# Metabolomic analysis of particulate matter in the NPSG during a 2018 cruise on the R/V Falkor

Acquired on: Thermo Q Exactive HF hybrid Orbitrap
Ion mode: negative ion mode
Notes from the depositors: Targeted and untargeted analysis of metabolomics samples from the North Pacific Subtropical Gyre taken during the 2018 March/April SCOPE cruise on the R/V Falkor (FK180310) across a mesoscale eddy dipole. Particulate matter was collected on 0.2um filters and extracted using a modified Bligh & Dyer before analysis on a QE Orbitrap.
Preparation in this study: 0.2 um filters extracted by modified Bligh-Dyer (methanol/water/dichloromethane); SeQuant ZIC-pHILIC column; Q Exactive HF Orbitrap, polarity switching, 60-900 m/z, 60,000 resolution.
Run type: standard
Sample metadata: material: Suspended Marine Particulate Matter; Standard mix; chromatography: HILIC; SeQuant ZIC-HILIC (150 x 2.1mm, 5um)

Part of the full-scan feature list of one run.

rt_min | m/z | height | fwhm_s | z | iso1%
14.08 | 99.044 | 1.7e5 | 6 | - | -
14.10 | 227.284 | 3.2e5 | 17 | - | -
14.10 | 96.909 | 2.0e5 | 14 | - | -
14.11 | 87.008 | 2.2e5 | 30 | - | -
14.11 | 61.008 | 1.8e5 | 24 | - | -
14.14 | 138.943 | 2.4e5 | 11 | - | -
14.14 | 87.044 | 2.0e5 | 31 | - | -
14.16 | 91.021 | 2.3e5 | 30 | - | -
14.16 | 115.039 | 2.1e5 | 17 | - | -
14.16 | 117.018 | 1.4e5 | 25 | - | -
14.17 | 238.879 | 2.3e5 | 22 | - | -
14.17 | 76.969 | 1.9e5 | 69 | - | -
14.19 | 171.138 | 1.8e5 | 11 | - | -
14.20 | 176.932 | 2.6e5 | 26 | - | -
14.22 | 210.908 | 2.9e5 | 21 | - | -
14.23 | 115.075 | 3.5e5 | 45 | - | -
14.23 | 117.003 | 1.9e5 | 24 | - | -
14.23 | 276.866 | 1.7e5 | 21 | - | -
14.23 | 149.008 | 1.7e5 | 15 | - | -
14.25 | 60.966 | 5.1e5 | 5 | - | -
14.25 | 326.848 | 2.7e5 | 11 | - | -
14.25 | 154.965 | 2.4e5 | 8 | - | -
14.26 | 136.051 | 7.6e5 | 6 | - | -
14.26 | 171.067 | 7.6e5 | 6 | - | -
14.26 | 121.051 | 7.4e5 | 5 | - | -
14.26 | 131.035 | 7.4e5 | 3 | - | -
14.26 | 122.035 | 7.4e5 | 4 | - | -
14.26 | 163.062 | 6.5e5 | 5 | - | -
14.26 | 130.040 | 6.4e5 | 6 | - | -
14.26 | 118.040 | 6.0e5 | 5 | - | -
14.26 | 150.066 | 6.0e5 | 7 | - | -
14.26 | 157.051 | 5.6e5 | 5 | - | -
14.26 | 123.055 | 5.5e5 | 5 | - | -
14.26 | 134.035 | 5.4e5 | 5 | - | -
14.26 | 159.067 | 5.0e5 | 8 | - | -
14.26 | 133.051 | 4.7e5 | 4 | - | -
14.26 | 81.045 | 4.5e5 | 6 | - | -
14.26 | 186.078 | 4.2e5 | 5 | - | -
14.26 | 110.035 | 3.7e5 | 6 | - | -
14.26 | 124.051 | 3.6e5 | 11 | - | -
14.26 | 162.067 | 3.6e5 | 13 | - | -
14.26 | 144.056 | 3.5e5 | 4 | - | -
14.26 | 138.066 | 3.4e5 | 7 | - | -
14.26 | 125.035 | 3.3e5 | 13 | - | -
14.26 | 147.067 | 3.2e5 | 5 | - | -
14.26 | 198.078 | 3.1e5 | 3 | - | -
14.26 | 93.008 | 3.0e5 | 4 | - | -
14.26 | 98.024 | 3.0e5 | 15 | - | -
14.26 | 173.046 | 2.9e5 | 8 | - | -
14.26 | 187.062 | 2.9e5 | 5 | - | -
14.26 | 172.062 | 2.8e5 | 3 | - | -
14.26 | 146.035 | 2.6e5 | 4 | - | -
14.26 | 116.024 | 2.3e5 | 4 | - | -
14.26 | 161.046 | 2.0e5 | 11 | - | -
14.26 | 96.056 | 1.9e5 | 5 | - | -
14.26 | 173.082 | 1.8e5 | 5 | - | -
14.26 | 150.030 | 1.8e5 | 10 | - | -
14.26 | 201.077 | 1.5e5 | 5 | - | -
14.28 | 65.013 | 7.7e5 | 5 | - | -
14.28 | 60.967 | 7.2e5 | 9 | - | -
14.28 | 65.997 | 5.8e5 | 5 | - | -
14.28 | 107.024 | 5.4e5 | 5 | - | -
14.28 | 95.024 | 5.1e5 | 5 | - | -
14.28 | 175.062 | 4.3e5 | 5 | - | -
14.28 | 108.019 | 4.3e5 | 5 | - | -
14.28 | 86.024 | 4.1e5 | 10 | - | -
14.28 | 121.040 | 4.1e5 | 5 | - | -
14.28 | 82.040 | 4.0e5 | 11 | - | -
14.28 | 111.055 | 3.8e5 | 9 | - | -
14.28 | 111.019 | 2.7e5 | 5 | - | -
14.28 | 149.046 | 2.4e5 | 5 | - | -
14.28 | 177.077 | 2.3e5 | 5 | - | -
14.28 | 97.040 | 2.3e5 | 7 | - | -
14.28 | 152.046 | 2.1e5 | 5 | - | -
14.28 | 61.036 | 2.1e5 | 18 | - | -
14.28 | 60.947 | 2.1e5 | 16 | - | -
14.28 | 96.909 | 1.7e5 | 6 | - | -
14.28 | 60.974 | 1.4e5 | 9 | - | -
14.28 | 185.082 | 1.4e5 | 47 | - | -
14.28 | 119.060 | 1.3e5 | 9 | - | -
14.28 | 84.008 | 1.2e5 | 32 | - | -
14.28 | 215.093 | 1.2e5 | 37 | - | -
14.28 | 113.035 | 1.2e5 | 11 | - | -
14.28 | 99.044 | 1.2e5 | 52 | - | -
14.29 | 60.870 | 5.9e5 | 8 | - | -
14.31 | 174.937 | 5.1e5 | 13 | - | -
14.31 | 88.987 | 2.7e5 | 39 | - | -
14.31 | 114.019 | 2.2e5 | 10 | - | -
14.31 | 143.070 | 1.6e5 | 26 | - | -
14.31 | 60.974 | 1.5e5 | 57 | - | -
14.31 | 101.023 | 1.2e5 | 23 | - | -
14.32 | 196.928 | 2.3e5 | 15 | - | -
14.32 | 129.091 | 2.2e5 | 18 | - | -
14.32 | 215.074 | 1.8e5 | 24 | - | -
14.34 | 166.054 | 1.2e5 | 25 | - | -
14.36 | 105.935 | 1.2e5 | 10 | - | -
14.37 | 252.921 | 2.3e5 | 23 | - | -
14.39 | 61.017 | 3.4e5 | 10 | - | -
14.39 | 127.039 | 1.6e5 | 31 | - | -
14.40 | 121.028 | 2.1e5 | 27 | - | -
